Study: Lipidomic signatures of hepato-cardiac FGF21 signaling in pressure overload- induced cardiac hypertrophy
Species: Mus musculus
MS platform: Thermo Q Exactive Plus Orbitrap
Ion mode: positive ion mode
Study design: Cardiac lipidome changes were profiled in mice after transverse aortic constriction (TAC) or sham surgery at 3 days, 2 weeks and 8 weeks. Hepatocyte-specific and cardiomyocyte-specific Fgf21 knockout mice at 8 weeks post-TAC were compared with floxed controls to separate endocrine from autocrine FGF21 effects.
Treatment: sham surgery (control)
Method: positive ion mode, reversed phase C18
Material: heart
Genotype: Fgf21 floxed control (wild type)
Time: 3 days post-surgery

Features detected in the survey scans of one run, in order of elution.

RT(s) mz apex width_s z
416 551.5025 3.2e5 8 1
416 202.2688 2.3e5 8 -
416 740.5439 2.2e5 5 -
416 728.5236 1.9e5 7 -
416 415.2107 1.7e5 43 -
417 195.1223 1.7e5 7 -
419 880.5679 1.1e6 8 1
419 866.6403 7.8e5 19 -
419 649.4784 3.1e5 11 -
419 891.6568 8.7e5 9 1
419 863.5431 5.3e5 8 -
419 619.4384 3.7e5 9 -
419 199.8706 3.7e5 5 -
419 199.8685 2.1e5 5 -
419 199.9980 2.0e5 5 -
419 199.9917 1.8e5 5 -
419 169.0856 1.5e5 14 -
421 877.6395 1.3e6 9 1
421 812.5173 6.7e5 9 1
421 185.0764 5.0e5 29 -
421 568.4119 3.2e5 8 -
421 754.5742 3.1e5 11 -
423 736.5848 8.2e5 8 1
423 649.4873 6.6e5 12 1
423 848.6248 4.3e5 9 -
423 339.2886 4.2e5 15 -
423 804.5869 3.6e5 14 -
423 313.2729 3.3e5 12 -
423 700.5707 2.8e5 6 -
424 659.4923 3.9e5 10 2
427 167.1540 1.1e6 11 -
427 680.5261 4.6e5 7 -
427 193.5771 4.5e5 8 -
427 780.5888 4.0e5 11 1
427 828.6538 3.9e5 10 -
427 567.9103 3.2e5 11 -
427 759.2483 3.2e5 8 -
427 729.5243 2.7e5 11 -
427 197.7677 2.2e5 6 -
427 193.7063 2.0e5 9 -
427 197.7655 1.9e5 7 -
427 659.5443 1.3e5 29 -
428 193.5798 8.1e5 9 -
428 189.7663 6.2e5 10 -
428 836.5249 4.7e5 12 -
428 193.7016 4.0e5 7 -
428 189.7637 3.4e5 9 -
428 445.3670 3.4e5 10 -
428 226.1198 3.3e5 13 -
428 757.8809 3.1e5 12 -
428 193.7088 3.0e5 7 -
428 193.6988 2.0e5 11 -
431 721.5583 3.2e5 6 -
431 517.8841 2.3e5 8 -
431 195.1224 1.6e5 11 -
432 865.6504 3.5e5 7 -
432 796.5233 2.7e5 13 -
432 514.5340 2.0e5 70 -
432 802.6047 1.7e5 7 -
432 362.3683 1.6e5 71 -
432 168.1016 1.2e5 9 -
434 429.3720 1.8e6 8 -
434 430.3805 1.6e6 8 1
434 698.5123 4.9e5 8 1
434 433.3287 4.0e5 8 2
434 368.4242 2.6e5 74 -
434 1482.0853 2.3e5 11 1
434 769.5549 2.3e5 9 -
434 341.3043 1.7e5 7 -
434 151.0751 8.3e4 7 -
435 690.5069 6.4e5 10 1
435 852.5649 2.3e5 10 -
435 938.6662 2.3e5 12 -
435 772.5268 2.0e5 10 -
435 158.1537 1.5e5 18 -
435 1475.1493 1.5e5 6 1
435 185.9831 1.2e5 66 -
435 1490.1118 1.1e5 5 1
435 665.5497 1.0e5 5 -
435 867.5648 3.9e5 10 1
435 710.5131 3.1e5 7 1
435 884.6144 2.8e5 10 1
435 951.6780 2.4e5 10 -
435 839.5429 1.8e5 7 -
435 165.0907 1.7e5 8 -
435 872.5389 8.3e4 10 -
436 895.6170 2.1e5 6 1
436 812.5245 1.9e5 11 1
436 372.2220 9.6e4 12 -
438 850.5577 1.4e6 13 1
438 928.6533 1.5e5 10 1
438 909.6312 1.2e5 10 1
438 599.4833 1.2e5 6 -
438 183.0778 8.0e4 16 -
438 170.1172 7.8e4 27 -
438 842.5466 7.6e4 8 -
438 824.5770 5.0e5 7 1
438 1498.0818 4.3e5 7 1
438 937.6626 3.2e5 13 -
438 199.1802 2.2e5 85 -
438 879.6408 1.4e5 13 -
438 844.5720 1.3e5 8 -
438 770.5692 1.3e5 9 -
438 756.5546 1.3e5 31 -
438 837.5728 1.3e5 17 -
438 192.8523 1.1e5 11 -
438 536.1644 8.5e4 9 -
438 192.8504 8.3e4 12 -
440 842.5651 6.7e5 10 -
440 599.5028 6.6e5 8 1
440 762.5035 3.7e5 9 -
440 620.1073 2.8e5 7 -
440 748.5848 2.0e5 6 -
440 464.8303 2.0e5 8 2
440 841.6389 1.8e5 5 -
440 875.6457 1.7e5 13 -
440 827.5599 1.4e5 11 -
440 755.5405 1.2e5 7 -
440 952.6809 1.1e5 11 -
440 200.5694 1.1e5 7 -
440 783.8569 1.0e5 6 -
440 772.5850 1.0e5 7 -
440 394.3519 8.7e4 26 -
440 226.1585 7.5e4 20 -
441 1480.0351 7.2e5 6 1
441 690.5425 4.1e5 12 1
441 749.6162 3.1e5 8 1
441 730.5747 3.0e5 17 1
441 827.6259 2.2e5 8 -
441 558.7184 2.1e5 11 -
441 465.0808 2.0e5 9 -
441 767.5788 1.9e5 4 -
441 874.6417 1.6e5 14 -
441 300.2009 1.4e5 41 -
441 649.4887 9.3e4 8 -
441 901.6633 9.2e4 9 -
441 196.2701 8.8e4 6 -
441 339.3443 8.4e4 22 -
441 754.5377 7.4e4 10 -
442 788.5434 1.7e6 11 1
442 169.1696 9.0e5 11 1
442 762.6007 2.8e5 7 1
442 704.5594 1.7e5 12 -
442 526.4308 1.2e5 67 -
442 737.5314 1.0e5 23 -
442 227.1273 1.0e5 11 -
442 600.4676 7.7e4 16 -
443 842.6365 6.6e5 14 1
443 843.5684 3.2e5 11 -
443 878.6386 2.2e5 15 -
443 532.8889 2.1e5 9 2
443 828.6222 1.9e5 11 1
443 805.5543 1.8e5 18 -
443 852.6078 1.5e5 6 -
443 929.1549 1.5e5 22 -
443 195.1223 1.4e5 4 -
443 761.5318 9.5e4 17 -
444 787.5767 7.6e5 11 1
444 180.1016 7.7e4 16 -
445 763.5081 1.4e5 11 -
445 823.5416 8.8e4 6 -
446 169.1696 8.7e5 4 -
446 788.5231 4.3e5 16 1
446 795.5707 1.4e5 15 -
446 1478.1116 1.2e5 10 1
446 786.6316 1.0e5 10 -
446 460.2684 7.6e4 19 -
446 989.7564 7.6e4 7 -
447 790.5216 1.0e6 6 1
447 640.5869 2.9e5 8 1
447 558.3841 1.8e5 13 -
447 620.1071 1.7e5 6 -
447 195.1223 1.6e5 9 -
447 175.1227 1.1e5 68 -
447 222.1484 1.0e5 65 -
447 924.2682 9.7e4 6 1
447 694.4959 7.6e4 15 -
447 863.6249 7.5e4 6 -
448 354.2841 2.6e5 64 -
448 494.8806 2.3e5 9 2
448 837.0709 1.4e5 16 -
448 1486.0803 1.2e5 8 1
448 559.0530 1.0e5 10 -
448 641.5502 9.0e4 7 -
448 474.2841 8.7e4 11 -
448 512.4152 8.3e4 15 -
450 702.4919 8.1e5 9 2
450 468.6628 2.9e5 10 3
450 1403.9748 2.3e5 9 1
450 830.5469 1.6e5 19 1
450 240.2429 1.6e5 33 -
450 464.8302 1.5e5 8 -
450 210.1961 1.3e5 16 -
450 282.2784 8.5e4 28 -
451 814.5700 1.4e6 10 1
451 816.5514 1.3e6 8 1
451 850.6444 9.8e5 32 1
451 484.3837 1.9e5 23 -
451 419.3148 1.6e5 60 -
451 934.6359 1.5e5 7 1
451 909.6677 1.3e5 8 -
451 864.6215 1.2e5 17 -
451 802.6047 1.1e5 14 -
451 274.1642 1.0e5 64 -
451 327.0074 9.8e4 65 -
451 198.2713 8.8e4 7 -
451 824.6137 8.7e4 8 -
451 976.6831 8.6e4 6 -
451 164.1067 7.7e4 8 -
452 889.5788 1.5e6 10 1
452 171.1852 1.1e6 21 -
452 853.6409 2.9e5 12 1
452 930.6060 1.7e5 8 1
452 867.6578 1.6e5 10 1
452 258.2786 9.0e4 23 -
452 948.6521 8.5e4 5 -
452 625.4923 8.3e4 7 -
452 390.2477 7.5e4 21 -
454 744.5540 8.1e5 10 1
454 171.1489 5.6e5 31 -
454 868.6417 2.2e5 14 1
454 889.5571 1.7e5 9 1
454 653.5507 1.7e5 12 1
454 911.5593 1.3e5 8 -
454 756.5905 1.2e5 40 -
454 704.5154 9.2e4 9 -
455 797.5873 1.9e6 13 -
455 167.1540 1.3e6 28 -
455 625.5188 5.6e5 12 1
455 700.5280 1.8e5 10 1
455 892.6528 1.3e5 7 -
455 552.4617 1.1e5 7 -
455 769.5931 9.4e4 16 -
455 432.2796 9.2e4 31 -
455 777.5625 2.3e5 11 -
455 195.1224 1.6e5 10 -
455 856.5806 1.6e5 6 1
455 283.1745 1.5e5 67 -
455 799.5933 1.2e5 9 -
455 520.0481 1.2e5 19 -
455 840.5861 1.0e5 4 -
456 1482.0501 3.5e5 8 1
456 468.3886 8.6e4 25 -
456 388.2684 8.3e4 25 -
458 866.6370 3.2e5 21 1
458 1432.0359 2.6e5 7 -
458 391.2834 2.3e5 63 -
458 852.5642 2.1e5 9 -
458 399.2498 1.6e5 35 -
458 445.3670 1.5e5 8 -
458 738.5045 1.5e5 6 -
458 634.5400 1.1e5 14 -
460 169.1696 9.3e5 19 -
460 575.5027 5.1e5 10 1
460 169.0856 1.5e5 25 -
460 747.6042 1.4e5 8 -
460 575.4768 1.4e5 10 -
462 730.5139 3.3e5 11 -
462 1494.0884 3.2e5 12 1
462 763.5462 2.6e5 11 -
462 762.5415 2.6e5 15 -
462 1483.0918 1.7e5 8 -
462 389.3963 1.7e5 14 -
462 749.1949 1.5e5 10 -
462 396.3312 1.4e5 47 -
462 508.2726 1.2e5 18 -
462 290.1592 1.1e5 12 -
464 364.2603 6.1e5 11 1
464 385.2729 5.6e5 11 1
464 788.5960 4.4e5 13 -
464 656.5242 4.3e5 7 1
464 150.1275 2.2e5 65 -
464 371.3148 1.9e5 50 -
464 194.4206 1.2e5 7 -
464 191.5571 1.1e5 7 -
464 337.2729 1.0e5 13 -
464 526.2923 2.0e6 7 1
464 508.2816 1.6e6 11 1
464 770.5085 1.6e6 15 1
464 918.6051 4.8e5 10 1
464 824.6274 3.5e5 13 1
464 187.2555 3.1e5 7 -
464 863.6636 2.4e5 7 -
464 747.8534 2.3e5 5 -
464 730.5015 2.0e5 11 -
464 902.5829 1.5e5 5 -
464 187.2531 1.4e5 6 -
464 660.4893 1.0e5 50 -
464 290.2682 1.0e5 47 -
464 155.0852 1.0e5 5 -
464 153.0907 1.0e5 65 -
464 266.2836 9.6e4 7 -
464 193.1220 7.9e4 67 -
465 849.6465 1.5e6 11 -
465 641.5507 6.2e5 10 1
465 849.6287 2.6e5 9 -
465 802.5739 2.2e5 11 -
465 786.4837 1.9e5 11 -
465 731.5189 1.7e5 11 -
465 910.6312 1.6e5 13 -
465 732.5207 1.4e5 5 -
465 730.5742 1.4e5 11 -
465 189.3664 1.3e5 5 -
465 606.5094 1.3e5 5 -
465 830.5483 1.2e5 27 -
465 167.1064 1.0e5 45 -
465 438.2972 8.8e4 23 -
465 283.1532 7.4e4 11 -
466 716.5586 4.5e5 14 -
466 861.5982 1.7e5 8 -
466 520.3829 1.3e5 19 -
466 192.5206 1.0e5 11 -
468 659.5437 1.1e5 33 -
468 755.5370 9.5e4 9 -
468 354.2787 7.9e4 18 -
469 843.5834 4.0e5 13 1
469 826.5557 2.9e5 14 -
469 846.5794 1.1e5 14 -
469 238.2272 9.8e4 36 -
469 850.5397 8.7e4 6 -
469 300.1438 8.6e4 43 -
469 358.3671 8.5e4 29 -
469 229.2270 8.0e4 46 -
470 184.0730 1.6e6 8 -
470 1490.0551 8.0e5 10 1
470 171.1488 5.9e5 112 -
470 627.5344 5.0e5 16 1
470 860.5949 2.8e5 13 -
470 178.1587 1.6e5 67 -
470 913.6624 1.3e5 14 -
470 886.6324 1.3e5 28 -
470 183.1013 1.0e5 65 -
471 171.1852 9.1e5 8 -
471 814.5719 3.2e5 6 1
471 637.5190 2.6e5 12 1
471 800.5192 2.4e5 8 1
471 682.5398 1.7e5 7 1
471 879.6567 1.6e5 10 -
471 374.3409 8.3e4 29 -
471 614.4833 7.8e4 29 -
473 831.5708 5.0e5 23 -
473 601.5185 2.3e5 10 1
473 865.6426 2.2e5 12 -
473 168.1573 2.0e5 68 -
473 195.1222 1.7e5 14 -
473 836.5883 1.6e5 12 -
473 208.1328 1.0e5 39 -
473 829.6400 9.1e4 8 -
475 535.0579 1.7e5 10 -
475 482.4044 1.6e5 66 -
475 616.4627 1.4e5 60 -
475 852.6485 1.3e5 14 -
475 156.1381 1.0e5 67 -
475 699.4900 1.0e5 10 -
475 270.3149 9.7e4 33 -
475 694.4966 9.3e4 25 -
475 179.1063 8.2e4 30 -
477 633.5236 1.1e6 10 1
477 630.5087 3.7e5 9 1
477 801.0793 3.5e5 13 2
477 854.6362 3.4e5 13 -
477 163.0750 2.4e5 67 -
477 658.5400 2.3e5 33 -
477 390.2758 2.1e5 9 -
477 812.4974 1.9e5 11 1
477 440.3574 1.5e5 63 -
477 653.5497 1.3e5 8 -
477 845.6215 1.0e5 13 -
477 401.0432 9.8e4 13 -
477 193.7605 9.3e4 5 -
477 831.5503 8.2e4 18 -
477 788.6144 8.2e4 14 -
477 344.2425 8.2e4 27 -
477 183.0778 8.1e4 25 -
477 211.1325 8.1e4 28 -
478 861.6463 1.1e6 11 1
478 875.6622 6.6e5 11 1
478 757.5335 1.1e5 9 -
478 840.6205 1.0e5 19 -
478 227.2113 8.7e4 34 -
478 875.6430 8.7e4 12 -
479 804.5533 2.0e6 12 1
479 796.5246 1.9e6 14 1
479 814.5566 1.1e6 19 1
479 838.5585 5.9e5 19 1
479 274.2733 2.9e5 37 -
479 534.3893 2.8e5 23 1
479 736.5284 2.4e5 13 1
479 818.5649 1.8e5 5 1
479 438.3782 1.5e5 47 -
479 152.0703 1.3e5 68 -
479 788.5588 1.3e5 14 -
479 297.2417 1.2e5 11 -
480 718.5749 1.7e6 22 1
480 224.1277 1.6e6 64 1
480 740.6036 6.1e5 11 1
480 778.5554 2.3e5 3 -
480 346.3096 1.6e5 57 -
480 855.6419 1.5e5 13 -
480 167.1176 1.1e5 33 -
